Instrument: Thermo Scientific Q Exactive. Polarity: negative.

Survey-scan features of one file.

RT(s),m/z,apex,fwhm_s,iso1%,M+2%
568,187.996,4.8e4,9,-,-
568,265.043,3.4e4,8,-,-
568,140.963,1.6e5,7,-,-
568,259.022,8.3e4,8,-,-
568,210.992,4.8e4,19,-,-
569,262.032,2.9e4,7,-,-
570,282.963,7.4e4,8,-,-
570,532.841,5.8e4,29,-,-
570,96.940,5.6e4,4,-,-
570,425.081,4.9e4,11,-,-
570,282.953,4.5e4,6,-,-
570,264.942,4.5e4,6,-,-
570,96.956,3.4e4,4,-,-
570,176.926,5.5e4,8,-,-
570,362.051,5.0e4,8,-,-
570,198.983,4.4e4,30,-,-
571,296.982,1.6e5,20,-,-
571,510.859,9.8e4,20,-,-
571,148.906,6.9e4,11,-,-
571,434.864,5.7e4,44,-,-
571,458.853,4.2e4,33,-,-
571,225.004,2.8e4,46,-,-
571,78.936,3.3e5,8,-,-
571,202.932,5.1e4,20,-,-
571,118.927,4.6e4,5,-,-
571,116.983,4.0e4,23,-,-
571,523.999,2.7e4,8,-,-
572,98.956,1.2e5,19,-,-
572,219.012,5.4e4,9,-,-
572,152.986,4.2e4,35,-,-
572,180.900,3.3e4,6,-,-
572,97.976,3.0e4,18,-,-
572,295.986,3.6e4,21,-,-
573,198.918,2.4e5,32,-,-
573,266.900,1.3e5,11,17,-
573,220.943,3.2e4,19,-,-
574,390.900,3.1e5,11,-,-
574,80.963,2.2e5,20,-,-
574,140.977,1.4e5,22,-,-
574,284.911,1.4e5,12,-,-
574,488.877,8.6e4,11,-,-
574,196.983,8.6e4,7,-,-
574,184.002,7.0e4,12,-,-
574,294.872,5.6e4,11,-,-
574,414.846,3.8e4,10,-,-
574,610.799,3.6e4,7,-,-
574,175.946,3.4e4,32,-,-
574,644.907,3.3e4,15,-,-
574,236.948,2.8e4,28,-,-
574,398.886,6.1e4,11,-,-
574,139.980,4.1e4,18,-,-
574,232.902,3.9e4,14,-,-
574,294.826,3.6e4,8,-,-
575,334.880,1.1e5,26,-,-
575,118.927,7.9e4,8,-,-
575,135.895,5.7e4,10,-,-
575,289.115,5.2e4,8,-,-
575,138.980,3.2e4,26,-,-
575,118.933,3.0e4,13,-,-
575,586.854,3.0e4,7,-,-
575,412.882,2.8e5,23,-,-
575,136.892,1.3e5,14,-,-
575,179.884,9.2e4,11,-,-
575,608.836,6.5e4,8,-,-
575,292.915,5.2e4,10,-,-
575,512.823,4.1e4,11,-,-
575,496.863,3.5e4,9,-,-
575,294.862,3.4e4,6,-,-
575,354.839,3.0e4,4,-,-
575,290.945,2.9e4,7,-,-
576,198.893,2.1e5,14,-,-
576,159.939,2.0e5,14,-,-
576,115.921,1.1e5,13,-,-
576,226.830,5.7e4,13,-,-
576,161.936,5.6e4,13,-,-
576,156.945,5.0e4,10,-,-
576,294.928,5.0e4,12,-,-
576,79.963,3.0e4,19,-,-
577,117.929,2.9e5,12,-,-
577,179.976,4.1e4,14,-,-
577,184.955,3.6e4,10,-,-
577,177.012,3.3e4,17,-,-
577,78.937,3.1e5,6,-,-
577,114.934,1.3e5,14,-,-
577,195.034,6.8e4,13,-,-
577,216.854,6.6e4,9,-,-
577,161.914,5.6e4,14,-,-
578,78.981,2.9e5,13,-,-
578,196.984,7.4e4,7,-,-
578,142.925,3.6e4,11,-,-
578,176.861,3.5e4,10,-,-
578,420.527,3.0e4,2,-,-
578,196.807,7.8e4,11,-,-
578,194.860,6.7e4,11,-,-
578,387.551,5.9e4,6,-,-
578,604.069,3.8e4,6,-,-
578,116.888,2.9e4,12,-,-
578,352.890,2.8e4,21,-,-
579,274.872,6.5e4,21,-,-
579,174.934,5.5e4,12,-,-
579,174.988,3.1e4,11,-,-
580,83.001,3.9e4,11,-,-
581,113.025,1.5e5,15,-,-
581,175.025,1.0e5,7,-,-
581,323.029,4.4e4,9,-,-
581,100.926,3.0e4,16,-,-
582,601.009,5.6e4,6,-,-
582,138.971,4.9e4,68,-,-
583,78.936,2.2e5,5,-,-
583,78.981,2.0e5,5,-,-
583,140.963,1.5e5,4,-,-
583,141.070,1.3e5,3,-,-
583,300.001,6.0e4,5,-,-
583,259.022,2.2e5,7,-,-
584,265.043,1.2e5,8,-,-
584,156.999,7.3e4,21,-,-
584,630.818,3.4e4,25,-,-
584,356.999,3.4e4,6,-,-
584,262.032,5.7e4,7,-,-
584,292.915,4.7e4,11,-,-
584,105.955,4.3e4,5,-,-
585,141.071,1.7e5,8,-,-
585,236.903,7.1e4,41,-,-
585,195.034,3.8e4,12,-,-
585,141.071,1.6e5,6,-,-
586,194.859,3.5e4,12,-,-
587,78.936,1.6e5,5,-,-
587,254.959,8.1e4,37,-,-
589,625.948,6.7e4,13,-,-
589,140.963,1.8e5,5,-,-
589,78.981,1.6e5,4,-,-
589,603.966,1.5e5,10,14,-
589,252.491,1.4e5,10,-,-
589,527.970,1.1e5,12,-,-
589,312.464,4.3e4,8,-,-
589,701.942,2.9e4,10,-,-
589,409.146,2.8e4,33,-,-
590,293.486,5.0e4,10,-,-
590,263.475,8.0e4,10,-,-
590,587.979,2.9e4,14,-,-
591,273.002,1.4e5,7,-,-
591,83.001,3.8e4,7,-,-
592,140.964,1.8e5,4,-,-
592,254.913,2.3e5,49,-,-
593,156.999,7.2e4,8,-,-
593,337.041,4.3e4,30,-,-
593,95.976,3.3e4,51,-,-
593,141.071,1.8e5,4,-,-
593,121.072,2.9e4,64,-,-
594,402.011,5.2e4,11,-,-
594,312.172,3.0e4,110,-,-
595,190.936,3.8e4,13,-,-
595,83.050,3.0e4,7,-,-
595,213.186,2.9e4,30,-,-
595,120.987,2.8e4,12,-,-
596,164.021,5.7e4,38,-,-
598,336.888,9.2e4,44,-,-
598,378.887,3.3e4,28,-,-
599,141.071,1.8e5,4,-,-
599,78.982,1.2e5,4,-,-
600,280.910,3.8e4,55,-,-
601,97.000,2.7e5,2,-,-
601,140.963,1.9e5,7,-,-
601,78.936,1.3e5,12,-,-
602,294.993,1.6e5,29,9,-
602,156.999,8.3e4,4,-,-
602,293.997,4.4e4,24,-,-
603,123.027,2.8e4,80,-,-
604,96.939,3.2e5,6,-,-
604,120.987,2.9e4,19,-,-
604,105.955,3.9e4,10,-,-
604,83.001,3.7e4,5,-,-
605,97.000,3.2e5,4,-,-
605,191.104,4.7e4,38,-,-
606,140.963,1.9e5,9,-,-
606,190.935,5.0e4,17,-,-
607,97.000,2.6e5,4,-,-
609,442.017,5.2e4,13,-,-
609,242.200,2.9e4,7,-,-
610,96.939,2.7e5,3,-,-
610,83.001,4.4e4,18,-,-
610,241.959,3.5e4,6,-,-
610,136.863,2.8e4,9,-,-
610,244.084,4.1e4,21,-,-
610,380.544,3.8e4,12,-,-
610,497.971,3.0e4,26,-,-
611,259.022,4.0e4,10,-,-
611,105.955,4.0e4,10,-,-
612,97.000,2.7e5,6,-,-
612,179.038,2.1e5,58,-,-
612,141.071,1.9e5,7,-,-
612,78.981,9.4e4,7,-,-
612,378.013,8.0e4,19,-,-
612,156.999,7.6e4,7,-,-
612,191.105,4.8e4,8,-,-
612,324.083,4.3e4,27,-,-
612,475.989,3.9e4,19,-,-
612,252.924,3.1e4,26,-,-
613,122.985,1.2e5,26,-,-
614,243.083,2.9e5,27,-,-
614,402.995,9.3e4,15,-,-
614,191.106,3.4e4,3,-,-
615,482.961,2.5e5,15,8,-
615,96.939,2.3e5,2,-,-
615,78.936,8.5e4,13,-,-
615,399.995,4.9e4,24,-,-
615,190.935,4.7e4,10,-,-
615,140.963,1.9e5,5,-,-
615,132.086,3.9e4,38,-,-
615,241.959,3.6e4,10,-,-
615,167.973,2.8e4,18,-,-
616,362.039,4.4e4,26,-,-
616,169.046,9.8e4,27,-,-
616,156.999,8.3e4,4,-,-
617,96.939,2.0e5,2,-,-
617,78.981,8.1e4,6,-,-
618,136.863,3.4e4,7,-,-
620,96.960,3.1e5,2,-,-
620,141.071,1.7e5,5,-,-
620,83.001,3.5e4,7,-,-
620,190.936,3.1e4,6,-,-
620,240.977,2.9e4,11,-,-
620,105.955,4.1e4,7,-,-
623,97.000,1.9e5,4,-,-
623,141.071,1.9e5,12,-,-
623,156.999,8.3e4,8,-,-
623,121.072,2.9e4,26,-,-
624,173.104,1.9e5,33,-,-
624,96.939,1.9e5,7,-,-
624,140.963,1.8e5,5,-,-
626,136.863,3.4e4,6,-,-
627,97.001,1.7e5,4,-,-
627,78.982,5.9e4,4,-,-
627,105.955,3.8e4,4,-,-
628,140.964,1.9e5,7,-,-
628,96.939,1.7e5,7,-,-
628,78.936,6.1e4,9,-,-
628,195.906,4.2e4,47,-,-
629,97.000,1.3e5,4,-,-
631,136.863,3.5e4,4,-,-
632,105.955,3.9e4,7,-,-
634,78.981,5.0e4,12,-,-
634,141.071,1.9e5,15,-,-
634,104.021,5.8e4,179,-,-
634,236.953,2.9e4,41,-,-
635,333.029,1.8e5,9,-,-
635,743.072,5.0e4,9,25,-
635,709.122,2.8e4,9,-,-
635,667.064,2.3e5,9,19,46
635,334.026,8.5e4,10,-,-
635,633.127,5.5e4,12,25,-
635,306.067,3.6e4,13,-,-
635,333.531,3.5e4,10,-,-
636,134.865,9.1e4,166,-,-
636,156.999,7.9e4,15,-,-
636,134.866,6.0e4,53,-,-
636,224.804,3.5e4,195,-,-
637,105.017,1.2e5,180,-,-
637,96.939,1.2e5,9,-,-
637,105.955,4.7e4,11,-,-
637,78.937,4.1e4,9,-,-
637,83.001,3.5e4,9,-,-
637,742.068,2.0e5,8,-,-
637,132.868,1.5e5,171,-,-
638,388.541,3.4e4,10,-,-
640,120.987,2.8e4,50,-,-
640,140.963,1.8e5,5,-,-
642,141.071,1.5e5,7,-,-
642,83.050,3.1e4,9,-,-
643,140.963,2.0e5,6,-,-
643,96.939,1.2e5,6,-,-
643,83.001,4.4e4,28,-,-
644,481.977,3.3e4,22,-,-
645,97.000,1.1e5,6,-,-
647,156.999,7.8e4,6,-,-
647,423.030,6.3e4,18,-,-
647,105.955,3.9e4,7,-,-
649,78.937,3.4e4,10,-,-
650,179.038,2.2e5,22,-,-
650,140.964,1.7e5,7,-,-
650,96.939,1.0e5,11,-,-
650,156.999,7.9e4,5,-,-
650,83.001,3.9e4,10,-,-
650,141.071,1.8e5,8,-,-
652,298.932,6.2e4,229,-,-
655,97.000,9.6e4,11,-,-
655,83.049,4.2e4,12,-,-
656,156.999,7.4e4,4,-,-
659,140.963,1.9e5,7,-,-
659,156.999,8.1e4,5,-,-
659,154.940,2.8e4,39,-,-
663,141.071,1.9e5,14,-,-
663,105.955,3.1e4,6,-,-
665,179.038,2.0e5,8,-,-
665,140.963,1.8e5,3,-,-
665,535.586,3.5e4,8,-,-
667,535.084,8.1e4,9,-,-
667,156.999,7.7e4,5,-,-
667,105.955,3.1e4,3,-,-
669,156.999,7.7e4,3,-,-
671,115.004,3.6e4,6,-,-
672,140.963,9.0e4,6,-,-
673,97.001,7.0e4,11,-,-
673,105.955,3.1e4,6,-,-
675,140.963,1.8e5,11,-,-
675,96.939,7.8e4,8,-,-
675,83.001,4.1e4,12,-,-
676,181.947,3.4e4,178,-,-
678,141.071,1.8e5,8,-,-
680,136.863,3.1e4,11,-,-
680,156.999,8.0e4,6,-,-
680,105.955,3.5e4,6,-,-
680,83.050,3.2e4,4,-,-
681,96.939,7.1e4,18,-,-
682,217.108,2.8e4,18,-,-
683,227.101,5.9e4,39,-,-
685,156.999,8.1e4,5,-,-
686,83.001,4.2e4,23,-,-
686,154.940,2.8e4,70,-,-
686,120.987,2.8e4,39,-,-
689,97.000,6.6e4,12,-,-
690,105.955,3.6e4,10,-,-
691,140.964,1.1e5,6,-,-
694,140.963,1.7e5,22,-,-
694,156.999,8.4e4,8,-,-
694,217.108,2.9e4,37,-,-
695,141.071,1.7e5,8,-,-
697,136.863,3.3e4,6,-,-
700,97.001,5.6e4,18,-,-
701,105.955,3.7e4,4,-,-
703,156.999,7.8e4,8,-,-
704,140.964,1.7e5,10,-,-
704,98.974,3.8e4,17,-,-
706,156.999,7.3e4,5,-,-
709,105.955,3.5e4,9,-,-
713,156.999,8.1e4,7,-,-
716,105.955,3.5e4,11,-,-
716,136.863,3.0e4,16,-,-
716,83.049,4.3e4,43,-,-
716,155.064,2.8e4,39,-,-
719,141.071,1.8e5,18,-,-
719,136.863,3.0e4,4,-,-
721,140.963,1.7e5,10,-,-
723,136.863,2.9e4,3,-,-
730,83.050,3.5e4,15,-,-
730,146.966,3.2e5,129,-,-
730,98.974,3.0e4,5,-,-
732,97.000,5.1e4,24,-,-
734,98.974,3.0e4,4,-,-
735,141.072,9.9e4,3,-,-
735,120.987,2.8e4,39,-,-
739,140.963,1.9e5,23,-,-
739,83.001,4.6e4,14,-,-
739,155.874,4.1e4,183,-,-
740,96.939,5.8e4,14,-,-
740,98.974,3.6e4,6,-,-
741,156.999,8.4e4,25,-,-
742,217.108,3.0e4,18,-,-
744,98.974,3.2e4,3,-,-
744,141.071,1.9e5,8,-,-
746,180.924,4.6e4,167,-,-
746,136.863,3.1e4,9,-,-
748,97.000,5.8e4,14,-,-
748,115.004,4.4e4,76,-,-
748,105.955,3.8e4,11,-,-
748,217.108,3.5e4,13,-,-
749,156.999,8.8e4,5,-,-
749,277.129,5.3e4,333,-,-
749,245.103,4.8e4,328,-,-
751,140.963,2.1e5,4,-,-
751,83.001,4.3e4,11,-,-
752,156.999,8.7e4,6,-,-
752,141.071,5.5e4,4,-,-
752,187.061,4.8e4,206,-,-
752,299.006,3.9e4,38,-,-
753,120.987,2.9e4,13,-,-
754,140.963,2.0e5,3,-,-
754,260.976,1.0e5,307,-,-
756,140.964,1.9e5,5,-,-
756,220.996,2.9e4,45,-,-
756,105.955,4.1e4,6,-,-
757,141.071,2.0e5,10,-,-
757,83.049,4.4e4,19,-,-
757,121.073,2.9e4,8,-,-
759,140.963,2.1e5,11,-,-
759,223.020,1.7e5,177,-,-
759,217.108,3.4e4,14,-,-
760,156.999,8.1e4,7,-,-
760,177.077,4.0e4,182,-,-
761,136.863,3.3e4,12,-,-
762,97.001,3.4e4,6,-,-
762,200.955,2.8e4,140,-,-
763,143.916,1.4e5,47,-,-
764,99.926,1.9e5,49,-,-
764,143.991,6.7e4,94,-,-
764,204.971,5.7e4,86,-,-
764,364.961,3.0e4,79,-,-
764,175.061,7.6e4,74,-,-
765,282.958,9.8e4,136,-,-
765,181.009,6.5e4,122,-,-
